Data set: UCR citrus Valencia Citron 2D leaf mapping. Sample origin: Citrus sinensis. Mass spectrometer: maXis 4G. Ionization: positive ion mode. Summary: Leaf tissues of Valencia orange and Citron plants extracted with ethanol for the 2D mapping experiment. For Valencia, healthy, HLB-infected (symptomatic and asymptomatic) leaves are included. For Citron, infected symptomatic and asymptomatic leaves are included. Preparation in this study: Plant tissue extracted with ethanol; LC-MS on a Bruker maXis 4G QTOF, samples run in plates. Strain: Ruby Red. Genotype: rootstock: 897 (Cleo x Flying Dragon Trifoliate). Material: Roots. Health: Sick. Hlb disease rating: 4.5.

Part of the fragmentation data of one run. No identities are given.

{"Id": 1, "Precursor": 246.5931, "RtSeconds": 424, "ms2": [[155.005, 17], [161.058, 18], [184.040, 38], [185.054, 22], [186.022, 19], [187.044, 24], [189.054, 100], [189.981, 21], [203.068, 19], [214.049, 31], [229.087, 37], [235.087, 39], [236.087, 18], [241.050, 19]]}

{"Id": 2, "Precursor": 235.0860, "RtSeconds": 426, "ms2": [[117.994, 17], [169.993, 21], [175.033, 100], [184.036, 32], [185.098, 35], [190.051, 20], [193.056, 24], [203.059, 22], [203.077, 30], [212.068, 24], [226.078, 33], [226.115, 21], [229.085, 18], [235.083, 97]]}

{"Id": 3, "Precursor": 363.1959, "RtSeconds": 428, "ms2": [[109.101, 13], [143.011, 63], [144.019, 9], [145.010, 14], [147.116, 16], [164.049, 9], [203.175, 9], [243.173, 100], [244.179, 22], [261.181, 8], [290.918, 8], [329.890, 8], [347.206, 10], [363.196, 49]]}

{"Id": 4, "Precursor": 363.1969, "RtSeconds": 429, "ms2": [[143.013, 100], [144.007, 7], [145.007, 11], [147.116, 13], [178.126, 9], [199.149, 7], [230.934, 8], [243.172, 59], [244.181, 22], [278.261, 10], [280.966, 10], [338.944, 8], [348.926, 9], [363.200, 39]]}

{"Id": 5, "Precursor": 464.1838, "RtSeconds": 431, "ms2": [[168.922, 4], [222.090, 18], [223.099, 4], [258.923, 4], [260.917, 4], [265.083, 70], [266.085, 12], [331.885, 4], [379.991, 4], [399.359, 4], [409.438, 4], [447.021, 4], [457.995, 4], [464.180, 100]]}

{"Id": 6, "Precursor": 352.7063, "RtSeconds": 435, "ms2": [[143.003, 40], [147.114, 62], [159.034, 57], [181.098, 55], [195.048, 42], [204.104, 50], [221.928, 42], [295.895, 63], [314.179, 69], [314.690, 43], [323.187, 100], [323.703, 54], [349.059, 52], [350.063, 88]]}

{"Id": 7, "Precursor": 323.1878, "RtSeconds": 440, "ms2": [[176.023, 17], [177.044, 23], [179.049, 17], [195.060, 40], [205.123, 100], [207.130, 20], [267.088, 18], [281.082, 42], [282.084, 40], [282.161, 18], [294.077, 53], [299.091, 42], [314.182, 38], [323.190, 27]]}

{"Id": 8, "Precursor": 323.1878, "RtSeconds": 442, "ms2": [[95.085, 25], [139.006, 27], [147.122, 40], [205.125, 56], [219.055, 18], [258.111, 27], [266.132, 20], [281.079, 29], [286.158, 18], [290.176, 28], [295.150, 25], [314.184, 81], [321.273, 27], [323.188, 100]]}

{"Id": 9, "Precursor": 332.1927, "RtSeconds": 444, "ms2": [[95.085, 18], [159.029, 17], [161.131, 17], [177.043, 72], [195.054, 48], [197.133, 18], [252.139, 17], [263.150, 29], [281.140, 19], [281.165, 18], [285.165, 20], [314.178, 76], [323.186, 100], [323.687, 29]]}

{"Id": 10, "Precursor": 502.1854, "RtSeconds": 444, "ms2": [[133.099, 5], [135.119, 5], [161.134, 5], [218.995, 7], [258.076, 53], [286.072, 76], [287.081, 10], [363.266, 8], [381.280, 24], [399.292, 5], [484.206, 7], [485.193, 6], [499.217, 6], [502.185, 100]]}

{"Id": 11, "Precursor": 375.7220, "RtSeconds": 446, "ms2": [[112.992, 17], [147.116, 28], [177.041, 14], [195.056, 44], [219.054, 13], [272.155, 31], [275.140, 11], [281.157, 18], [290.163, 24], [314.183, 59], [314.681, 30], [323.186, 100], [323.689, 52], [332.189, 24]]}

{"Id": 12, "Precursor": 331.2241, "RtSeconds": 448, "ms2": [[81.030, 86], [111.041, 88], [147.121, 39], [169.087, 15], [175.114, 14], [181.039, 20], [194.955, 14], [203.187, 18], [223.102, 12], [243.169, 100], [296.810, 15], [310.890, 15], [321.072, 14], [331.229, 67]]}

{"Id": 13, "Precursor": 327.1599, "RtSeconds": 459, "ms2": [[134.997, 7], [203.036, 14], [203.116, 7], [227.067, 8], [239.071, 16], [239.110, 6], [241.084, 7], [269.124, 6], [271.077, 8], [271.100, 9], [273.108, 6], [282.006, 7], [297.108, 9], [327.163, 100]]}

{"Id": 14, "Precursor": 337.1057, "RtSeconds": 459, "ms2": [[79.053, 9], [115.844, 9], [163.983, 10], [197.824, 15], [198.094, 9], [257.833, 11], [273.161, 12], [315.697, 10], [316.198, 9], [323.020, 9], [325.111, 11], [335.126, 10], [335.246, 16], [337.106, 100]]}

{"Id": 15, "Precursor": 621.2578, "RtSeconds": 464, "ms2": [[242.039, 8], [268.058, 6], [282.152, 9], [310.076, 12], [310.103, 20], [311.103, 9], [338.103, 64], [339.098, 7], [340.115, 34], [341.130, 8], [353.141, 7], [420.145, 7], [603.255, 14], [621.258, 100]]}

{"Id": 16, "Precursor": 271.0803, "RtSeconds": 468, "ms2": [[159.042, 6], [164.055, 5], [168.061, 4], [182.076, 6], [210.066, 8], [211.076, 8], [218.999, 6], [226.091, 5], [250.053, 4], [262.076, 57], [262.285, 8], [262.309, 5], [263.075, 5], [271.080, 100]]}

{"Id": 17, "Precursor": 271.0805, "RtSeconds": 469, "ms2": [[136.935, 6], [165.068, 10], [168.170, 6], [183.080, 9], [186.059, 8], [195.048, 6], [210.070, 9], [211.073, 11], [225.092, 11], [233.012, 6], [256.067, 6], [257.064, 6], [262.075, 52], [271.080, 100]]}

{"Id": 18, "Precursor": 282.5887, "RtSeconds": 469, "ms2": [[165.071, 3], [168.044, 2], [177.050, 6], [181.066, 3], [183.080, 5], [189.053, 2], [210.069, 3], [225.090, 4], [262.076, 25], [271.081, 100], [272.085, 11], [273.080, 3], [280.086, 35]]}

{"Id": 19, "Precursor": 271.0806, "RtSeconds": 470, "ms2": [[153.074, 6], [155.086, 8], [168.040, 11], [175.058, 6], [196.052, 8], [199.073, 6], [210.058, 7], [225.090, 11], [231.068, 5], [249.063, 6], [262.029, 5], [262.075, 47], [265.059, 6], [271.079, 100]]}

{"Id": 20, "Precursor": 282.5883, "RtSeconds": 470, "ms2": [[159.042, 2], [168.044, 3], [177.050, 4], [181.063, 2], [189.054, 3], [210.067, 4], [211.079, 3], [243.102, 3], [262.075, 22], [271.011, 2], [271.081, 100], [272.086, 12], [280.086, 31]]}

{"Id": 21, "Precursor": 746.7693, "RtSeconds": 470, "ms2": [[225.092, 6], [262.076, 43], [263.076, 5], [271.080, 46], [280.086, 44], [289.092, 12], [383.125, 30], [392.127, 23], [504.171, 100], [504.669, 59], [505.176, 24], [505.680, 6], [507.178, 9], [746.768, 43]]}

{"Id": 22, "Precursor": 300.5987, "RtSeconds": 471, "ms2": [[153.068, 4], [168.044, 3], [183.079, 3], [189.053, 3], [210.070, 4], [243.102, 3], [251.021, 3], [262.076, 17], [265.064, 3], [271.080, 26], [280.086, 25], [287.093, 4], [289.090, 100], [298.096, 3]]}

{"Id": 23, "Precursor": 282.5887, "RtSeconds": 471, "ms2": [[159.040, 10], [160.030, 10], [168.046, 13], [182.073, 17], [186.051, 10], [210.070, 18], [228.067, 8], [258.925, 9], [262.082, 37], [271.081, 100], [272.077, 17], [273.080, 13], [280.084, 38], [281.079, 15]]}

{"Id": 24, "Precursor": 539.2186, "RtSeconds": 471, "ms2": [[201.042, 5], [235.137, 6], [244.059, 51], [245.067, 7], [250.159, 21], [258.071, 4], [272.055, 100], [273.056, 17], [274.066, 10], [482.177, 4], [495.352, 5], [521.205, 22], [522.210, 10], [539.216, 63]]}

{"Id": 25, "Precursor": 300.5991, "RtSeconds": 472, "ms2": [[85.103, 11], [128.059, 11], [159.045, 9], [225.090, 9], [256.870, 11], [262.072, 35], [262.249, 11], [271.078, 45], [271.241, 11], [276.929, 13], [280.085, 73], [280.323, 11], [281.088, 11], [289.090, 100]]}

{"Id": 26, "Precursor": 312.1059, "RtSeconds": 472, "ms2": [[173.137, 42], [234.848, 44], [251.069, 85], [256.056, 44], [261.948, 41], [262.074, 41], [267.143, 63], [271.084, 48], [279.088, 59], [289.093, 100], [292.892, 42], [301.178, 65], [303.057, 46], [310.293, 48]]}

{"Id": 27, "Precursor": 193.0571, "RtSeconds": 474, "ms2": [[100.971, 15], [135.046, 43], [136.003, 23], [141.035, 16], [143.082, 10], [147.040, 10], [161.037, 67], [165.079, 13], [170.039, 100], [171.001, 16], [173.047, 16], [179.069, 17], [193.059, 38]]}

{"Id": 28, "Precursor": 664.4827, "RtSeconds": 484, "ms2": [[81.030, 9], [125.057, 15], [147.116, 9], [163.148, 33], [177.044, 6], [195.054, 7], [203.179, 28], [221.190, 13], [235.085, 7], [243.172, 33], [345.240, 100], [346.244, 15], [361.204, 7], [379.215, 30]]}

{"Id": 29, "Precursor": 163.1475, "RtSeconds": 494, "ms2": [[81.069, 100], [107.086, 91], [108.070, 53], [121.028, 40], [121.097, 47], [124.086, 58], [142.985, 84], [143.993, 53], [161.036, 64]]}

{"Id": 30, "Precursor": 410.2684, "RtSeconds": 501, "ms2": [[86.023, 4], [107.047, 2], [121.027, 13], [122.031, 1], [164.070, 10], [180.065, 51], [181.067, 6], [248.127, 3], [249.131, 1], [342.191, 2], [349.139, 2], [373.143, 1], [384.660, 1], [410.269, 100]]}

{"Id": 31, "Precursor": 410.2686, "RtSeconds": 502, "ms2": [[86.024, 3], [121.028, 26], [121.098, 2], [164.069, 13], [180.064, 73], [181.070, 10], [182.075, 2], [220.171, 2], [248.130, 5], [342.202, 5], [410.268, 100]]}

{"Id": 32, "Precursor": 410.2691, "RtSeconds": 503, "ms2": [[121.027, 10], [122.030, 4], [164.070, 16], [180.066, 51], [181.070, 13], [189.089, 5], [203.193, 4], [248.127, 10], [249.134, 5], [255.072, 4], [341.203, 3], [342.210, 6], [362.723, 3], [410.270, 100]]}

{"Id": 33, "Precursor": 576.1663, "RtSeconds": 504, "ms2": [[131.027, 5], [274.090, 4], [345.243, 17], [346.251, 4], [392.174, 4], [462.092, 5], [477.122, 5], [508.130, 4], [515.106, 5], [530.127, 8], [547.119, 5], [548.166, 8], [549.183, 6], [576.165, 100]]}

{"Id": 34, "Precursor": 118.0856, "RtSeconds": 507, "ms2": [[94.940, 10], [97.990, 9], [118.088, 100]]}

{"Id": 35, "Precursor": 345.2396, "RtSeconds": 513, "ms2": [[151.074, 16], [185.076, 15], [243.170, 28], [244.178, 13], [245.076, 16], [269.916, 25], [272.155, 13], [283.132, 16], [314.182, 16], [319.910, 21], [327.186, 17], [335.084, 22], [336.081, 16], [345.237, 100]]}

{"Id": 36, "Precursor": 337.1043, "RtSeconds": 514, "ms2": [[119.088, 10], [147.940, 9], [175.998, 13], [205.142, 9], [291.076, 10], [299.882, 9], [301.214, 12], [304.680, 9], [306.188, 14], [308.907, 9], [315.107, 15], [325.086, 10], [335.166, 10], [337.102, 100]]}

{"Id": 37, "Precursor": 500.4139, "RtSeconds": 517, "ms2": [[152.959, 11], [243.084, 12], [244.097, 17], [259.098, 13], [271.093, 13], [332.766, 11], [393.846, 11], [441.378, 10], [450.993, 10], [469.767, 11], [477.978, 10], [497.156, 14], [498.172, 11], [500.411, 100]]}

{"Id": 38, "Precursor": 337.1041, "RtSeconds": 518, "ms2": [[81.069, 10], [95.049, 10], [97.091, 9], [177.164, 9], [185.052, 15], [190.110, 11], [206.082, 9], [215.894, 9], [255.022, 12], [301.234, 12], [311.040, 11], [317.194, 11], [335.257, 59], [337.102, 100]]}

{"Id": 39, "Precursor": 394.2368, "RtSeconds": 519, "ms2": [[122.053, 17], [152.069, 15], [161.132, 12], [163.147, 17], [166.046, 27], [187.076, 33], [232.096, 100], [233.100, 25], [243.095, 13], [369.870, 13], [371.281, 13], [380.790, 12], [392.230, 13], [394.237, 92]]}

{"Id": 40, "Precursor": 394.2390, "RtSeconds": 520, "ms2": [[119.049, 16], [121.026, 52], [121.101, 17], [147.120, 17], [173.131, 26], [187.077, 91], [208.113, 16], [215.087, 18], [232.098, 100], [233.100, 24], [331.057, 20], [357.160, 23], [378.171, 18], [394.238, 100]]}

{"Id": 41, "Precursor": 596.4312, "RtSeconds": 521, "ms2": [[83.048, 5], [135.119, 5], [209.096, 3], [239.174, 3], [319.239, 6], [337.105, 5], [417.315, 7], [435.326, 5], [493.328, 9], [494.331, 5], [537.395, 19], [538.401, 9], [539.419, 4], [596.431, 100]]}

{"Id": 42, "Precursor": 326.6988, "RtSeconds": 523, "ms2": [[137.131, 20], [141.023, 27], [147.115, 27], [159.033, 36], [169.100, 20], [177.043, 57], [195.055, 100], [261.100, 26], [270.151, 25], [273.159, 25], [306.189, 54], [306.685, 22], [315.184, 38], [315.694, 23]]}

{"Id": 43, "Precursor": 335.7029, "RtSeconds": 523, "ms2": [[147.116, 45], [160.126, 44], [183.093, 41], [188.068, 55], [254.132, 41], [255.127, 42], [261.050, 41], [264.150, 45], [279.115, 55], [279.156, 47], [293.140, 49], [306.153, 51], [306.186, 100], [310.883, 41]]}

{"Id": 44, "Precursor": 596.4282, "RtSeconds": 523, "ms2": [[83.049, 6], [119.084, 6], [202.171, 4], [215.148, 3], [222.095, 3], [319.243, 8], [337.256, 3], [417.315, 4], [493.326, 8], [494.331, 7], [537.396, 21], [538.399, 14], [539.409, 4], [596.428, 100]]}

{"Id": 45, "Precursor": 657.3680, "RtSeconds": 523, "ms2": [[177.044, 9], [425.231, 8], [509.289, 9], [527.305, 15], [528.314, 8], [539.303, 9], [555.301, 14], [595.397, 23], [596.397, 9], [611.370, 24], [612.365, 13], [629.372, 8], [655.365, 8], [657.366, 100]]}

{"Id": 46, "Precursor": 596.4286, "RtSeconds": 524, "ms2": [[119.082, 5], [147.116, 4], [149.135, 4], [203.179, 4], [215.149, 5], [319.241, 6], [337.255, 4], [417.313, 6], [493.328, 15], [494.326, 6], [537.398, 19], [538.394, 10], [573.305, 4], [596.427, 100]]}

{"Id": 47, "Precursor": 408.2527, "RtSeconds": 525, "ms2": [[93.071, 6], [121.028, 7], [148.072, 6], [152.068, 8], [164.068, 5], [173.097, 6], [180.067, 13], [187.078, 14], [188.083, 6], [200.108, 4], [230.120, 9], [246.111, 50], [247.115, 10], [408.255, 100]]}

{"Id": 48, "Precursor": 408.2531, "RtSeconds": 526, "ms2": [[107.072, 4], [121.027, 9], [152.071, 5], [161.132, 4], [164.070, 7], [173.095, 13], [180.072, 6], [187.078, 15], [246.113, 72], [247.113, 10], [272.048, 4], [332.034, 4], [335.166, 6], [408.253, 100]]}

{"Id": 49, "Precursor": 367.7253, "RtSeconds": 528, "ms2": [[141.021, 15], [159.032, 37], [177.043, 44], [195.053, 65], [237.130, 16], [255.152, 30], [264.155, 66], [273.165, 27], [306.184, 100], [306.686, 19], [315.192, 73], [315.691, 35], [317.694, 14], [352.266, 17]]}

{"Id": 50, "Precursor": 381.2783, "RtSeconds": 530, "ms2": [[86.885, 39], [107.084, 43], [119.088, 35], [121.100, 51], [133.101, 38], [257.084, 73], [313.137, 59], [315.267, 33], [322.889, 40], [325.142, 100], [351.804, 38], [362.866, 34], [363.278, 71], [379.266, 39]]}

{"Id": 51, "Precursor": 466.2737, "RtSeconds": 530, "ms2": [[183.037, 13], [218.096, 7], [220.112, 12], [234.128, 15], [235.134, 30], [250.159, 100], [251.160, 21], [274.163, 7], [316.208, 12], [317.206, 9], [339.290, 87], [340.296, 12], [363.270, 7], [466.275, 73]]}

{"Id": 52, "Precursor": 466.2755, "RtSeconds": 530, "ms2": [[97.101, 7], [123.116, 6], [183.042, 17], [183.081, 7], [220.114, 22], [234.130, 16], [235.136, 18], [250.159, 65], [251.164, 16], [316.209, 10], [339.291, 100], [340.289, 35], [410.270, 14], [466.281, 40]]}

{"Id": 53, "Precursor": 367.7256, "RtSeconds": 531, "ms2": [[141.021, 20], [159.032, 21], [177.046, 30], [195.052, 49], [237.134, 20], [255.159, 24], [264.160, 48], [273.163, 18], [282.165, 18], [306.185, 100], [306.687, 24], [315.189, 80], [315.691, 25], [324.197, 52]]}

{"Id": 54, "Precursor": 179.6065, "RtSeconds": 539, "ms2": [[123.113, 10], [126.042, 11], [131.082, 12], [133.099, 8], [136.124, 14], [149.131, 25], [153.099, 19], [162.090, 11], [168.098, 100], [173.116, 10], [177.103, 61]]}

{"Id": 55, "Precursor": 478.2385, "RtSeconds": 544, "ms2": [[181.085, 5], [194.096, 8], [220.114, 11], [234.126, 16], [235.133, 11], [248.143, 6], [250.159, 100], [251.069, 12], [251.161, 9], [252.074, 6], [316.201, 5], [422.178, 10], [423.168, 5], [478.238, 66]]}

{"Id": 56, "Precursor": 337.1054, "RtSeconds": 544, "ms2": [[88.952, 12], [90.977, 12], [159.011, 14], [161.134, 11], [213.066, 18], [265.062, 14], [267.006, 13], [297.105, 13], [308.918, 11], [310.909, 12], [314.912, 12], [321.109, 13], [326.187, 12], [337.104, 100]]}

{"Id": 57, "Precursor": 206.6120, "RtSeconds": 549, "ms2": [[79.054, 11], [84.961, 10], [95.082, 13], [140.062, 9], [144.000, 17], [172.793, 9], [173.110, 9], [181.107, 9], [184.854, 9], [186.102, 31], [187.152, 9], [195.101, 51], [196.109, 15], [204.109, 100]]}

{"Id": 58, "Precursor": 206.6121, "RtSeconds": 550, "ms2": [[93.070, 7], [95.090, 6], [107.084, 5], [110.975, 12], [128.986, 9], [143.992, 7], [146.006, 5], [172.103, 7], [181.107, 18], [186.098, 10], [192.090, 6], [195.104, 55], [204.072, 6], [204.109, 100]]}

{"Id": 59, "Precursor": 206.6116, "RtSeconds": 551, "ms2": [[107.073, 7], [110.975, 9], [125.986, 6], [142.066, 6], [143.001, 8], [147.002, 6], [159.095, 21], [171.049, 7], [181.106, 7], [186.097, 11], [194.049, 6], [195.105, 56], [195.185, 8], [204.108, 100]]}

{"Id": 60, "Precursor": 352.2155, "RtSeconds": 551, "ms2": [[83.086, 20], [109.099, 27], [165.011, 21], [186.100, 40], [195.105, 23], [203.104, 23], [230.994, 23], [245.192, 25], [249.163, 39], [266.170, 24], [298.899, 21], [315.213, 35], [330.894, 25], [352.217, 100]]}

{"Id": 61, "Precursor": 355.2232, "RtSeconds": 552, "ms2": [[184.012, 12], [282.241, 10], [294.790, 8], [297.858, 8], [311.030, 8], [323.186, 17], [323.229, 8], [331.046, 9], [332.390, 8], [337.888, 9], [349.060, 11], [353.104, 8], [353.271, 21], [355.219, 100]]}

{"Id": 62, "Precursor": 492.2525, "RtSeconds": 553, "ms2": [[168.079, 4], [169.120, 5], [180.080, 4], [181.089, 10], [196.111, 15], [220.112, 13], [234.125, 15], [235.097, 4], [235.136, 24], [250.157, 100], [251.164, 15], [252.110, 4], [252.174, 41], [329.890, 4]]}

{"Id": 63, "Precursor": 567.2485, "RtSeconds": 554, "ms2": [[145.091, 11], [196.116, 16], [234.133, 17], [244.057, 39], [245.064, 8], [250.162, 26], [252.179, 10], [272.055, 100], [273.059, 24], [274.068, 12], [338.113, 12], [521.206, 44], [522.209, 16], [567.245, 65]]}

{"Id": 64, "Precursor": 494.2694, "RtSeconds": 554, "ms2": [[168.081, 7], [169.095, 4], [181.089, 13], [183.105, 5], [196.115, 26], [197.119, 5], [221.129, 4], [234.131, 6], [235.135, 7], [250.158, 37], [251.162, 19], [252.173, 100], [253.175, 14], [443.712, 5]]}

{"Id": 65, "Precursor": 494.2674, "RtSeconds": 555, "ms2": [[168.081, 9], [181.088, 7], [182.095, 10], [184.115, 10], [185.120, 5], [196.111, 17], [220.109, 5], [234.126, 11], [235.138, 6], [250.158, 79], [251.163, 9], [252.175, 100], [253.179, 14], [492.216, 6]]}

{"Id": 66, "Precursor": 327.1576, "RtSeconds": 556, "ms2": [[122.060, 8], [175.001, 7], [175.026, 7], [213.053, 12], [239.069, 11], [242.049, 9], [280.931, 7], [285.111, 12], [297.115, 12], [298.103, 7], [305.913, 7], [314.160, 11], [316.913, 7], [327.154, 100]]}

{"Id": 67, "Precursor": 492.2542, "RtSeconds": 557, "ms2": [[123.086, 3], [180.082, 3], [181.091, 4], [196.111, 13], [197.119, 3], [220.112, 18], [234.126, 13], [235.134, 16], [245.084, 3], [250.158, 100], [251.162, 23], [252.173, 21], [265.084, 3], [435.849, 3]]}

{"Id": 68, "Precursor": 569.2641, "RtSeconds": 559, "ms2": [[142.061, 11], [236.221, 11], [244.029, 13], [244.062, 71], [252.175, 45], [272.053, 100], [273.059, 12], [274.072, 22], [338.106, 10], [521.214, 12], [523.223, 89], [524.219, 21], [538.795, 13], [569.259, 54]]}

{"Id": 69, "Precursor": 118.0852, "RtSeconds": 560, "ms2": [[97.014, 7], [118.086, 100]]}

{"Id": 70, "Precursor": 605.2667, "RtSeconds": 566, "ms2": [[232.111, 6], [233.122, 6], [243.105, 6], [249.154, 6], [250.155, 7], [310.106, 36], [311.110, 10], [338.058, 6], [338.103, 96], [547.217, 7], [587.260, 38], [588.256, 10], [603.399, 9], [605.266, 100]]}

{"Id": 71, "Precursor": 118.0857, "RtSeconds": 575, "ms2": [[94.944, 5], [118.085, 100]]}

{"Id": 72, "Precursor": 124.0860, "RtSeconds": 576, "ms2": [[84.960, 12], [124.086, 100]]}

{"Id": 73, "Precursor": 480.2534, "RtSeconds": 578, "ms2": [[181.087, 14], [182.095, 14], [196.114, 29], [213.050, 9], [251.067, 12], [252.174, 100], [253.178, 16], [262.165, 8], [318.219, 11], [356.126, 10], [424.186, 42], [425.198, 29], [478.336, 9], [480.255, 40]]}

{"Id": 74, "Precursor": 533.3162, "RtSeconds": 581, "ms2": [[220.113, 11], [234.128, 14], [235.134, 16], [236.137, 3], [248.143, 2], [250.159, 100], [251.161, 18], [533.317, 6]]}

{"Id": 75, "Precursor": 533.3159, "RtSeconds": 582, "ms2": [[141.065, 3], [179.071, 5], [182.101, 4], [206.096, 3], [234.129, 21], [235.137, 11], [236.141, 4], [250.160, 100], [251.161, 23], [260.141, 5], [399.013, 5], [401.140, 4], [452.151, 4], [467.834, 4]]}

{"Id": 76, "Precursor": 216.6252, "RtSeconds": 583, "ms2": [[95.086, 11], [152.034, 29], [152.946, 12], [153.074, 15], [161.037, 27], [179.050, 10], [182.058, 20], [186.777, 11], [192.971, 15], [193.059, 100], [205.115, 25], [207.104, 12], [214.098, 17], [214.116, 15]]}

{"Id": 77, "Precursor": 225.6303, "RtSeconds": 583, "ms2": [[92.983, 9], [117.968, 9], [133.021, 12], [152.990, 9], [162.091, 9], [180.117, 10], [184.986, 21], [187.111, 10], [191.941, 10], [196.112, 55], [205.117, 100], [208.939, 9], [214.125, 64], [223.124, 15]]}

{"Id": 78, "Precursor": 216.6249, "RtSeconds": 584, "ms2": [[135.937, 21], [161.129, 15], [163.070, 14], [173.106, 13], [182.114, 13], [184.049, 15], [193.058, 52], [194.024, 14], [196.108, 35], [197.117, 16], [205.118, 100], [206.124, 15], [214.077, 18], [214.118, 77]]}

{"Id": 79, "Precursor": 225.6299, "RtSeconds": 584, "ms2": [[95.088, 8], [134.884, 8], [143.958, 12], [149.130, 7], [174.118, 8], [183.120, 8], [184.112, 8], [187.103, 7], [191.116, 8], [196.116, 16], [200.119, 8], [205.120, 63], [214.124, 100], [221.150, 18]]}

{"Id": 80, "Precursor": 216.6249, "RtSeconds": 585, "ms2": [[111.023, 10], [135.933, 13], [138.036, 11], [161.035, 10], [161.099, 11], [163.805, 10], [170.042, 11], [173.105, 16], [184.052, 21], [186.927, 10], [190.162, 10], [193.054, 20], [205.117, 100], [214.123, 49]]}

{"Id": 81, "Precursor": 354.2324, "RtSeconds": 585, "ms2": [[83.086, 5], [95.082, 4], [144.020, 3], [165.018, 4], [182.116, 3], [196.107, 5], [197.830, 3], [205.119, 10], [214.123, 5], [317.244, 5], [321.213, 4], [331.303, 5], [335.258, 5], [354.233, 100]]}

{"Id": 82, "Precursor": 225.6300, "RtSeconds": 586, "ms2": [[110.976, 11], [146.998, 17], [152.029, 10], [152.104, 8], [155.004, 8], [165.015, 8], [181.952, 10], [191.120, 15], [196.113, 33], [205.118, 100], [207.785, 9], [214.122, 76], [221.148, 20], [223.125, 10]]}

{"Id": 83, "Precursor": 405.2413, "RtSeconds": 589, "ms2": [[131.049, 17], [189.052, 100], [203.071, 22], [229.087, 18], [229.189, 24], [230.078, 18], [243.104, 31], [255.098, 88], [255.129, 14], [257.117, 23], [267.105, 22], [381.985, 18], [403.196, 18], [405.243, 56]]}

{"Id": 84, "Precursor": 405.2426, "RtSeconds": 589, "ms2": [[131.048, 23], [149.133, 23], [189.011, 13], [189.052, 100], [203.068, 27], [243.102, 84], [255.099, 88], [256.105, 37], [269.115, 48], [281.117, 31], [309.145, 16], [311.164, 37], [323.164, 16], [405.243, 80]]}

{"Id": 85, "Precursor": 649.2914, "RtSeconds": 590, "ms2": [[236.104, 6], [264.141, 6], [266.154, 6], [280.175, 14], [281.176, 9], [284.059, 7], [310.108, 15], [324.085, 13], [338.103, 16], [340.117, 25], [341.120, 6], [420.148, 24], [466.186, 14], [649.291, 100]]}

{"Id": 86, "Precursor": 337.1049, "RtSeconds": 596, "ms2": [[207.132, 10], [215.123, 16], [253.961, 9], [265.158, 13], [286.935, 12], [293.090, 11], [295.182, 10], [296.127, 15], [303.681, 17], [307.189, 12], [311.073, 10], [318.193, 15], [335.250, 12], [337.107, 100]]}

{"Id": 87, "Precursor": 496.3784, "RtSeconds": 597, "ms2": [[83.048, 10], [97.103, 8], [121.075, 15], [125.091, 8], [162.140, 9], [185.131, 9], [201.164, 9], [250.172, 11], [313.252, 8], [353.282, 10], [424.977, 9], [427.226, 11], [456.348, 8], [496.382, 100]]}

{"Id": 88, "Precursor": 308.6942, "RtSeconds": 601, "ms2": [[83.048, 21], [184.088, 14], [187.087, 14], [215.114, 15], [220.906, 22], [265.172, 21], [285.240, 15], [294.688, 16], [295.182, 21], [297.186, 100], [297.683, 17], [298.180, 17], [306.189, 16], [306.689, 27]]}

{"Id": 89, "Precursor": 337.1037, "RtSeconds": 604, "ms2": [[83.085, 9], [95.085, 16], [107.030, 9], [111.040, 14], [137.132, 9], [241.217, 24], [261.061, 20], [300.891, 13], [313.200, 15], [324.932, 11], [331.215, 24], [335.181, 100], [335.229, 32], [337.104, 57]]}

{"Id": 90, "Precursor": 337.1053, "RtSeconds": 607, "ms2": [[220.010, 12], [221.026, 11], [294.229, 10], [295.196, 17], [296.980, 11], [312.242, 9], [313.206, 10], [317.201, 10], [318.343, 11], [326.684, 10], [328.167, 11], [331.215, 32], [335.223, 41], [337.106, 100]]}

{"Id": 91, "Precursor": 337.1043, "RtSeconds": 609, "ms2": [[205.057, 9], [228.142, 17], [242.106, 9], [245.195, 9], [279.192, 12], [303.744, 11], [309.173, 11], [325.960, 13], [326.805, 10], [327.353, 13], [335.216, 9], [335.270, 15], [335.323, 10], [337.105, 100]]}
